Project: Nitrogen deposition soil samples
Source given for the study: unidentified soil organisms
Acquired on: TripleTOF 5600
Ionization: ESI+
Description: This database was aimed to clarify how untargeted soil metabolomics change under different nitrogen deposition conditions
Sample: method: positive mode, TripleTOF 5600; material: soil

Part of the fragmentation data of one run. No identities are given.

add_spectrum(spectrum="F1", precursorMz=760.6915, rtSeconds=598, data=[(105.072, 17), (131.085, 12), (145.102, 12), (159.115, 11), (173.127, 17), (206.125, 12), (272.193, 11), (355.295, 33), (384.330, 388), (401.356, 321), (563.451, 26), (665.594, 999), (666.595, 29), (683.607, 198), (689.589, 28), (701.618, 400), (702.619, 18), (707.508, 23), (707.546, 49), (723.598, 839), (723.663, 48), (724.590, 18), (725.540, 12), (725.561, 73), (725.622, 53), (743.528, 53)])

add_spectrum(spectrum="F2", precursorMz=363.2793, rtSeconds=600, data=[(130.064, 43), (144.079, 91), (146.098, 262), (155.071, 71), (170.091, 25), (170.098, 74), (171.103, 123), (176.135, 225), (186.129, 999), (346.146, 35), (346.171, 141)])

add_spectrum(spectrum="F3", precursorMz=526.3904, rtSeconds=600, data=[(67.057, 30), (69.072, 41), (80.052, 999), (100.111, 73), (102.130, 74), (109.106, 102), (137.135, 86), (149.129, 119), (473.435, 159), (491.464, 323), (491.482, 108)])

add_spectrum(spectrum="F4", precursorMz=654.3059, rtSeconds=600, data=[(91.054, 54), (105.070, 115), (107.051, 135), (119.090, 20), (121.066, 62), (133.067, 151), (145.063, 90), (159.079, 71), (163.073, 191), (171.081, 98), (251.103, 30), (334.242, 51), (351.157, 35), (355.229, 35), (601.495, 46), (609.338, 46), (619.259, 140), (619.439, 47), (619.474, 489), (619.524, 210), (619.579, 140), (636.489, 142), (636.533, 543), (636.581, 425), (637.434, 94), (637.513, 94), (654.299, 691), (654.314, 999)])

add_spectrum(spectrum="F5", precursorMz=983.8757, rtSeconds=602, data=[(131.086, 11), (384.325, 106), (384.338, 67), (401.348, 250), (411.343, 20), (665.591, 999), (666.586, 38), (683.596, 160), (947.827, 75), (965.867, 274), (983.866, 389)])

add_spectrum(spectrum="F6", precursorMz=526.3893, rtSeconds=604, data=[(71.088, 86), (80.051, 999), (95.087, 160), (133.092, 164), (149.020, 149), (149.135, 25), (473.455, 177), (491.476, 451)])

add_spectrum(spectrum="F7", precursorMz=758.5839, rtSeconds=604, data=[(102.130, 357), (123.122, 165), (277.188, 124), (292.269, 191), (331.246, 270), (384.322, 146), (395.374, 295), (401.347, 298), (407.334, 150), (409.315, 150), (411.346, 151), (560.489, 528), (578.496, 268), (578.520, 715), (596.506, 408), (641.610, 188), (663.543, 191), (663.619, 383), (687.551, 487), (695.623, 196), (704.592, 197), (705.530, 197), (705.614, 296), (722.570, 899), (723.555, 999), (740.524, 910), (740.580, 455), (741.523, 101)])

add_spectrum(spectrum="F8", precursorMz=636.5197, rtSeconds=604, data=[(80.049, 59), (83.090, 61), (105.069, 54), (111.119, 56), (123.118, 15), (135.117, 147), (171.097, 35), (171.115, 17), (173.133, 17), (175.148, 53), (187.149, 55), (189.110, 55), (215.175, 78), (254.091, 64), (273.224, 22), (395.367, 999), (395.388, 172), (413.375, 673), (413.393, 337), (583.453, 64), (583.462, 193), (583.477, 64), (600.463, 33), (601.476, 293), (601.512, 98), (618.470, 165), (618.493, 296), (636.516, 134)])

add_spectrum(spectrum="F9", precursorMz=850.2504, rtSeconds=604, data=[(73.049, 37), (147.068, 20), (167.059, 16), (207.032, 27), (221.082, 31), (223.064, 99), (266.999, 125), (281.052, 210), (297.081, 80), (324.990, 21), (326.968, 20), (341.016, 262), (355.069, 999), (359.023, 24), (371.101, 568), (389.127, 32), (415.033, 68), (429.085, 299), (445.122, 377), (489.055, 16), (503.100, 67), (503.122, 30), (519.136, 72), (577.131, 67), (815.185, 44), (815.216, 51), (815.255, 49), (850.253, 444)])

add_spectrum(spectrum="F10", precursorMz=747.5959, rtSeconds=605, data=[(295.224, 32), (384.325, 180), (385.328, 207), (401.349, 190), (402.340, 58), (402.358, 130), (621.513, 60), (639.525, 142), (639.560, 47), (640.579, 35), (657.526, 61), (657.565, 131), (665.571, 71), (666.595, 999), (675.533, 93), (675.584, 62), (679.566, 89), (684.583, 58), (684.604, 107), (684.626, 54), (694.624, 54), (702.613, 763), (711.544, 59), (711.579, 68), (729.547, 37), (729.598, 120), (730.557, 83), (747.594, 204)])

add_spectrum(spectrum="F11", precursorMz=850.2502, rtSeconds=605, data=[(73.048, 34), (147.066, 31), (149.045, 20), (207.029, 20), (221.082, 43), (223.064, 72), (267.000, 94), (281.051, 234), (297.086, 68), (339.040, 32), (341.019, 299), (355.032, 21), (355.069, 999), (371.100, 545), (415.037, 40), (429.092, 261), (445.119, 385), (489.049, 17), (503.104, 93), (519.138, 35), (519.155, 16), (577.109, 19), (577.130, 31), (666.589, 27), (815.186, 41), (815.224, 125), (815.560, 30), (850.247, 472)])

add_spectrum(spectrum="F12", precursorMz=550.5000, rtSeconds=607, data=[(57.074, 72), (71.087, 72), (85.103, 98), (89.062, 210), (133.090, 147), (155.181, 106), (199.216, 120), (273.245, 106), (379.322, 41), (393.312, 84), (550.505, 999)])

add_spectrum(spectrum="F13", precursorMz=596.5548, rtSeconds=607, data=[(95.087, 34), (107.084, 24), (109.097, 220), (147.126, 199), (155.108, 29), (215.180, 103), (283.251, 118), (289.215, 40), (306.258, 82), (311.259, 83), (560.502, 388), (560.571, 166), (561.472, 999), (578.484, 113), (578.513, 169), (578.549, 898), (578.574, 169), (579.510, 225)])

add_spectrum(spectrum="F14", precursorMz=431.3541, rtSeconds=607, data=[(81.073, 16), (83.084, 115), (91.053, 157), (119.085, 30), (123.077, 81), (123.121, 61), (137.057, 53), (149.057, 67), (151.077, 314), (159.113, 23), (165.052, 187), (165.092, 105), (167.067, 562), (167.087, 24), (177.089, 49), (189.093, 101), (191.107, 51), (193.087, 114), (207.100, 222), (221.121, 27), (352.351, 103), (395.353, 255), (431.348, 999)])

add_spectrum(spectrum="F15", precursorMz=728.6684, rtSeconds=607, data=[(232.172, 21), (283.246, 18), (295.268, 18), (353.285, 40), (355.301, 40), (364.362, 20), (381.386, 89), (383.402, 27), (384.324, 467), (401.351, 357), (455.360, 15), (579.448, 34), (645.599, 27), (645.626, 18), (645.661, 54), (647.618, 103), (665.597, 999), (665.659, 46), (675.587, 27), (683.575, 37), (683.600, 141), (683.617, 96), (683.661, 106), (693.588, 28), (710.597, 19), (710.607, 56), (710.656, 47), (728.669, 19)])

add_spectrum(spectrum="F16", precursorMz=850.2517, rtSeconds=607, data=[(73.048, 25), (147.067, 39), (221.084, 26), (223.065, 160), (259.206, 28), (267.003, 185), (281.050, 311), (341.018, 339), (341.043, 27), (355.070, 999), (371.100, 437), (384.321, 97), (389.118, 46), (415.038, 83), (429.088, 241), (429.111, 24), (445.114, 288), (445.142, 68), (503.110, 105), (519.133, 100), (665.589, 75), (796.542, 49), (797.628, 115), (815.230, 50), (815.559, 67), (833.600, 50), (833.644, 34), (850.260, 254)])

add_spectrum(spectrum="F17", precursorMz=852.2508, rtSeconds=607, data=[(73.051, 73), (195.040, 96), (266.994, 204), (281.051, 259), (282.050, 96), (283.051, 116), (341.028, 413), (342.026, 212), (343.015, 202), (355.071, 999), (356.071, 475), (357.071, 549), (371.100, 440), (372.106, 254), (373.099, 375), (429.084, 154), (430.086, 166), (431.091, 143), (445.115, 120), (446.130, 168), (447.129, 73), (528.484, 79), (577.123, 83), (817.444, 131), (817.597, 360), (817.644, 98), (835.532, 99), (835.578, 232)])

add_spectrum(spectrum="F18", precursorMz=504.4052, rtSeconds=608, data=[(74.098, 167), (80.050, 999), (83.084, 35), (93.069, 37), (135.120, 180), (469.412, 168)])

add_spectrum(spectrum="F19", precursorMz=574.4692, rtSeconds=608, data=[(60.049, 15), (69.070, 36), (71.084, 24), (80.051, 73), (81.072, 39), (89.060, 36), (94.064, 19), (107.088, 20), (108.085, 30), (154.086, 71), (172.094, 50), (190.111, 40), (350.244, 18), (520.441, 196), (521.489, 87), (538.424, 222), (538.462, 211), (539.451, 56), (556.443, 292), (556.465, 999)])

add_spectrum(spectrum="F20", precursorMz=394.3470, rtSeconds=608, data=[(60.079, 11), (106.065, 15), (134.096, 112), (323.260, 55), (394.342, 999)])

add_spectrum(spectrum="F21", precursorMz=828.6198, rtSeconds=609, data=[(125.100, 31), (135.078, 32), (199.142, 51), (225.175, 27), (265.182, 81), (291.199, 31), (349.239, 68), (357.264, 34), (384.323, 125), (384.336, 98), (389.294, 36), (401.347, 36), (407.321, 147), (425.298, 188), (443.308, 230), (443.335, 86), (444.292, 19), (445.332, 58), (461.321, 999), (479.339, 60), (665.594, 24), (725.547, 37), (743.535, 495), (761.556, 365), (783.635, 77), (810.647, 26), (811.738, 78), (828.624, 579)])

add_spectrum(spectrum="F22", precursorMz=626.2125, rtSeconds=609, data=[(81.070, 193), (135.116, 111), (173.134, 94), (223.057, 142), (281.044, 240), (296.326, 287), (313.259, 274), (335.245, 87), (335.261, 589), (338.285, 175), (339.280, 110), (341.014, 264), (355.075, 404), (360.266, 181), (371.092, 138), (377.263, 93), (396.293, 142), (423.349, 98), (445.112, 201), (573.474, 399), (573.499, 171), (585.403, 432), (590.510, 405), (591.490, 724), (591.517, 345), (608.508, 176), (608.563, 999), (609.557, 176)])

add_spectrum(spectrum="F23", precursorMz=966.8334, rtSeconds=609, data=[(132.087, 133), (143.089, 92), (145.099, 93), (147.117, 187), (384.330, 603), (385.325, 566), (402.345, 232), (648.671, 294), (659.465, 99), (666.558, 199), (666.611, 298), (683.608, 999), (851.788, 449), (887.789, 115), (887.817, 914), (931.769, 822), (931.838, 470), (949.662, 356), (949.691, 237)])

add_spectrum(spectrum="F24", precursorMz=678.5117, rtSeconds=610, data=[(71.090, 59), (80.052, 250), (85.100, 43), (91.053, 45), (93.072, 68), (95.086, 68), (119.087, 102), (121.066, 230), (123.117, 52), (133.107, 54), (149.134, 142), (161.141, 30), (189.162, 48), (269.226, 77), (289.257, 159), (291.216, 80), (313.264, 124), (329.290, 169), (359.254, 509), (397.349, 999), (403.357, 141), (404.363, 188), (411.360, 95), (537.447, 216), (615.474, 463), (615.521, 261), (643.600, 118), (678.503, 304)])

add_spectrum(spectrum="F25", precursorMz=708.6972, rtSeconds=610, data=[(100.112, 80), (364.350, 51), (364.367, 31), (381.385, 193), (397.353, 21), (424.357, 33), (440.373, 22), (450.418, 23), (478.409, 23), (496.404, 48), (609.490, 53), (637.561, 41), (645.627, 999), (663.632, 564), (673.547, 83), (690.532, 106), (690.587, 63), (691.525, 42), (691.555, 42)])

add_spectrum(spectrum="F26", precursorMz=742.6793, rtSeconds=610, data=[(117.070, 16), (125.096, 22), (171.120, 19), (181.105, 13), (225.171, 29), (355.298, 73), (381.342, 47), (384.327, 368), (395.373, 67), (397.374, 29), (401.340, 39), (401.361, 371), (425.258, 20), (563.446, 34), (647.634, 148), (665.595, 999), (683.614, 417), (683.636, 32), (683.655, 19), (706.573, 26), (706.620, 39), (707.552, 19), (723.589, 104), (724.553, 26), (724.633, 65), (725.525, 13), (725.556, 78), (742.680, 243)])

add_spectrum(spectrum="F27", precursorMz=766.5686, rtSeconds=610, data=[(80.047, 22), (109.102, 13), (111.117, 64), (127.040, 55), (185.163, 66), (193.190, 68), (231.169, 93), (237.217, 19), (313.250, 86), (337.273, 89), (384.318, 131), (384.333, 95), (389.420, 263), (411.358, 99), (469.353, 26), (477.403, 213), (551.464, 114), (551.480, 43), (568.456, 29), (569.475, 999), (707.574, 32), (713.572, 260), (713.617, 33), (742.571, 66), (748.574, 100), (749.521, 200), (749.610, 33)])

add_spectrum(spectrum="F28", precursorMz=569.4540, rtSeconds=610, data=[(69.074, 75), (121.066, 50), (123.080, 25), (123.117, 200), (159.111, 28), (397.338, 112), (397.353, 560), (411.351, 999), (411.376, 864), (534.538, 52), (552.503, 53), (569.457, 296)])

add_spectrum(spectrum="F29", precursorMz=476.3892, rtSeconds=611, data=[(43.059, 13), (69.070, 43), (80.051, 999), (81.074, 24), (83.085, 18), (85.104, 18), (111.117, 27), (121.065, 260), (135.081, 26), (147.082, 31), (193.196, 27), (257.199, 21), (263.274, 16), (397.345, 416)])

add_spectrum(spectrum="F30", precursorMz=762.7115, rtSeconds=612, data=[(109.101, 48), (111.121, 25), (121.065, 227), (135.090, 20), (137.131, 41), (161.093, 59), (165.169, 37), (219.172, 26), (341.287, 43), (381.352, 34), (384.336, 69), (385.326, 81), (385.346, 46), (386.349, 103), (397.343, 999), (402.346, 58), (403.361, 23), (667.542, 45), (667.586, 113), (667.611, 397), (685.606, 153), (703.623, 46), (703.641, 200), (717.603, 47), (727.572, 87), (745.360, 143), (745.642, 32), (746.367, 32)])

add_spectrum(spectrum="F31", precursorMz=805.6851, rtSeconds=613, data=[(57.072, 17), (81.071, 26), (83.086, 124), (97.102, 20), (121.065, 203), (135.080, 28), (139.148, 29), (147.081, 28), (151.148, 17), (161.096, 27), (165.163, 26), (179.178, 40), (191.179, 19), (217.160, 20), (231.176, 18), (243.175, 17), (257.192, 28), (263.277, 19), (269.188, 33), (271.210, 19), (275.273, 47), (299.239, 17), (313.256, 34), (325.253, 26), (397.346, 999), (409.346, 859), (770.552, 17), (805.675, 178)])

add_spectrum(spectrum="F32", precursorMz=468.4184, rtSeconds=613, data=[(55.056, 44), (60.084, 368), (83.083, 377), (102.096, 40), (133.087, 319), (409.332, 999), (468.415, 171)])

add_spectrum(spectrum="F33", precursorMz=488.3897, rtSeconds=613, data=[(55.059, 36), (69.071, 37), (71.089, 23), (73.031, 47), (80.051, 999), (81.068, 25), (83.086, 188), (85.098, 26), (108.083, 29), (109.101, 22), (121.064, 30), (135.115, 32), (137.129, 16), (139.149, 16), (149.131, 17), (161.098, 35), (229.160, 10), (269.185, 57), (275.279, 23), (327.268, 50), (409.348, 252), (488.392, 46)])

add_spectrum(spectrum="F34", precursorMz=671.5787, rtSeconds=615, data=[(105.072, 27), (107.087, 22), (137.132, 23), (283.290, 57), (323.252, 26), (325.314, 70), (355.306, 64), (367.297, 37), (372.326, 499), (384.326, 244), (389.354, 218), (401.356, 346), (563.491, 46), (571.544, 52), (581.518, 23), (581.529, 52), (599.514, 47), (599.544, 117), (599.571, 24), (617.553, 48), (635.584, 139), (636.482, 49), (636.545, 36), (636.567, 92), (653.543, 62), (653.568, 318), (653.595, 999), (671.584, 93)])

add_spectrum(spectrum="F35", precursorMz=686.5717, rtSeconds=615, data=[(81.071, 13), (105.069, 37), (121.102, 20), (131.082, 12), (165.092, 141), (217.121, 21), (384.322, 213), (385.327, 122), (386.342, 275), (386.367, 35), (387.347, 277), (401.351, 100), (402.356, 136), (403.369, 207), (404.373, 97), (429.367, 37), (429.388, 11), (591.466, 26), (609.480, 255), (641.592, 14), (650.550, 14), (650.610, 18), (651.538, 109), (668.492, 18), (668.553, 116), (668.618, 999), (669.612, 121), (686.581, 103)])

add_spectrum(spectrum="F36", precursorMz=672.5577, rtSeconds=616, data=[(97.102, 43), (105.069, 57), (165.090, 339), (181.122, 52), (217.115, 60), (264.270, 42), (356.301, 43), (372.332, 116), (373.330, 129), (384.325, 96), (385.232, 77), (385.322, 89), (385.341, 51), (389.351, 51), (390.358, 138), (402.358, 85), (427.353, 67), (429.378, 47), (582.540, 63), (609.465, 57), (609.484, 405), (636.567, 131), (636.603, 172), (654.490, 50), (654.530, 50), (654.596, 999), (655.531, 43), (672.557, 198)])

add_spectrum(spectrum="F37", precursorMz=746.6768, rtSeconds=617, data=[(105.074, 12), (187.147, 10), (355.298, 38), (367.292, 18), (384.327, 337), (400.087, 16), (401.355, 293), (402.357, 13), (412.363, 15), (548.521, 15), (665.598, 999), (669.638, 10), (683.578, 42), (683.612, 140), (684.616, 11), (693.612, 38), (693.652, 23), (701.618, 450), (702.631, 21), (728.516, 19), (728.600, 12), (729.661, 25), (746.669, 88)])

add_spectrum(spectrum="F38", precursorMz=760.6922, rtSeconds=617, data=[(80.050, 24), (105.071, 10), (131.086, 22), (355.303, 23), (367.312, 21), (384.330, 326), (401.325, 22), (401.353, 283), (451.300, 13), (498.384, 20), (665.597, 999), (666.585, 13), (666.600, 26), (681.437, 24), (683.578, 48), (683.605, 121), (683.641, 22), (701.612, 389), (725.563, 12), (725.596, 31), (760.692, 63)])

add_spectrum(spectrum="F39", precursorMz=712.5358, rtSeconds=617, data=[(105.075, 29), (133.105, 66), (161.096, 144), (213.098, 166), (276.265, 284), (283.094, 48), (424.364, 234), (468.456, 62), (496.454, 127), (514.466, 452), (523.471, 325), (645.640, 723), (667.687, 221), (676.582, 999), (681.636, 223), (694.504, 150), (694.530, 787), (694.589, 600), (694.623, 337), (695.484, 300), (695.516, 75), (695.562, 600), (712.545, 721)])

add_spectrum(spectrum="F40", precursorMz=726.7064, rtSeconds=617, data=[(95.085, 27), (100.115, 50), (119.084, 24), (225.156, 33), (249.187, 35), (276.264, 37), (358.301, 42), (364.363, 105), (381.382, 374), (397.344, 22), (439.321, 23), (546.474, 39), (546.504, 102), (644.568, 56), (645.630, 999), (645.661, 56), (663.642, 530), (667.662, 43), (673.532, 43), (681.634, 639), (681.659, 341), (681.696, 58), (691.486, 29), (691.595, 44), (708.553, 191), (708.617, 161), (716.623, 44), (726.699, 30)])

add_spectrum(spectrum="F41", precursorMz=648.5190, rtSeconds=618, data=[(105.069, 107), (149.097, 64), (203.179, 149), (241.215, 81), (334.232, 191), (339.288, 193), (413.374, 958), (595.513, 383), (613.433, 518), (613.469, 389), (613.501, 583), (648.522, 999)])

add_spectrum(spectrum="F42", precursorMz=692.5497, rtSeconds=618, data=[(80.050, 105), (406.355, 356), (477.352, 386), (512.481, 999), (657.641, 151), (674.557, 306), (674.596, 917)])

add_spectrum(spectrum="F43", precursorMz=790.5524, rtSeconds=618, data=[(90.091, 31), (135.116, 19), (137.097, 57), (165.089, 262), (195.032, 46), (281.049, 27), (384.338, 64), (395.369, 49), (401.348, 262), (429.358, 271), (591.424, 119), (615.456, 324), (633.452, 861), (665.590, 484), (683.617, 256), (691.547, 129), (701.621, 87), (719.594, 131), (737.512, 133), (737.593, 44), (737.621, 177), (755.604, 224), (773.382, 45), (773.412, 273), (773.553, 999)])

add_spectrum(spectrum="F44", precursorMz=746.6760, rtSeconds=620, data=[(105.072, 16), (117.072, 18), (131.086, 14), (277.270, 15), (353.289, 17), (355.069, 15), (355.306, 60), (356.069, 17), (367.288, 18), (381.355, 22), (384.327, 399), (385.335, 10), (386.345, 45), (401.352, 294), (401.375, 26), (548.506, 19), (665.595, 999), (666.600, 16), (666.619, 19), (683.602, 227), (693.635, 41), (701.558, 16), (701.621, 475), (702.595, 11), (728.574, 11), (746.672, 68)])

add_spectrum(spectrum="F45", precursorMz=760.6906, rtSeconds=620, data=[(131.093, 12), (282.286, 16), (355.304, 45), (384.324, 248), (401.352, 259), (413.377, 13), (552.490, 23), (588.490, 16), (665.594, 999), (666.590, 25), (681.468, 17), (683.601, 211), (683.647, 17), (701.615, 536), (702.643, 22), (725.595, 22), (725.610, 17), (743.516, 26), (743.558, 13)])

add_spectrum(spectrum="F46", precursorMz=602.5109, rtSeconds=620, data=[(57.072, 16), (83.088, 58), (133.089, 97), (159.120, 160), (227.127, 111), (245.141, 363), (313.270, 75), (397.372, 546), (567.461, 999), (567.483, 151), (584.472, 51), (602.514, 154)])

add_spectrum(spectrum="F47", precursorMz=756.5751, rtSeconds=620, data=[(184.075, 628), (232.162, 141), (295.240, 159), (356.309, 219), (368.298, 134), (384.318, 682), (385.323, 999), (385.344, 137), (393.354, 184), (395.362, 231), (395.382, 184), (401.354, 186), (402.347, 419), (409.329, 352), (409.348, 188), (411.347, 141), (411.364, 235), (412.348, 212), (423.335, 430), (639.566, 469), (666.610, 359), (666.635, 300), (703.504, 185), (703.546, 308), (719.597, 498), (721.568, 561), (721.596, 374), (739.600, 189)])

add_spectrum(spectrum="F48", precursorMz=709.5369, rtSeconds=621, data=[(102.127, 43), (107.086, 58), (364.348, 80), (381.381, 137), (397.358, 140), (409.403, 57), (411.360, 199), (412.361, 114), (453.300, 239), (453.347, 90), (561.384, 133), (646.617, 268), (656.585, 216), (664.645, 72), (673.552, 73), (673.658, 999), (673.697, 36), (691.573, 258), (691.668, 111), (692.524, 222), (692.628, 111)])

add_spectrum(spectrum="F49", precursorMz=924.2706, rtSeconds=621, data=[(73.050, 29), (121.062, 28), (147.064, 47), (207.033, 27), (221.088, 67), (223.066, 106), (266.998, 107), (281.052, 231), (295.104, 31), (297.084, 82), (326.974, 26), (341.021, 422), (355.073, 999), (371.103, 763), (400.986, 47), (411.360, 50), (415.029, 32), (415.049, 36), (429.088, 699), (445.120, 502), (503.113, 85), (519.147, 96), (651.159, 26), (889.191, 27), (889.226, 239), (889.279, 34), (889.679, 27), (924.264, 843)])

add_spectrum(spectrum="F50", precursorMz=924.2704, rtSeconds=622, data=[(73.049, 42), (121.064, 38), (147.065, 29), (207.031, 45), (221.084, 25), (223.063, 69), (267.000, 102), (281.051, 183), (289.280, 10), (297.087, 61), (341.015, 300), (355.070, 894), (356.072, 14), (371.101, 747), (372.109, 16), (411.361, 57), (411.373, 12), (415.040, 109), (429.089, 698), (445.116, 458), (463.139, 22), (503.091, 23), (503.113, 61), (519.133, 46), (651.133, 23), (821.598, 17), (889.234, 312), (924.272, 999)])

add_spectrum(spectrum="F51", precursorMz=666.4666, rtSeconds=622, data=[(60.083, 58), (100.114, 33), (327.073, 90), (365.375, 53), (381.373, 54), (381.393, 33), (382.383, 185), (383.134, 44), (383.157, 65), (383.410, 98), (384.400, 55), (385.325, 60), (402.343, 67), (402.364, 34), (411.358, 45), (439.190, 53), (439.212, 99), (495.261, 599), (551.333, 314), (607.375, 165), (607.399, 411), (620.500, 42), (631.453, 28), (648.497, 28), (648.565, 71), (648.603, 192), (648.641, 999), (666.466, 852)])
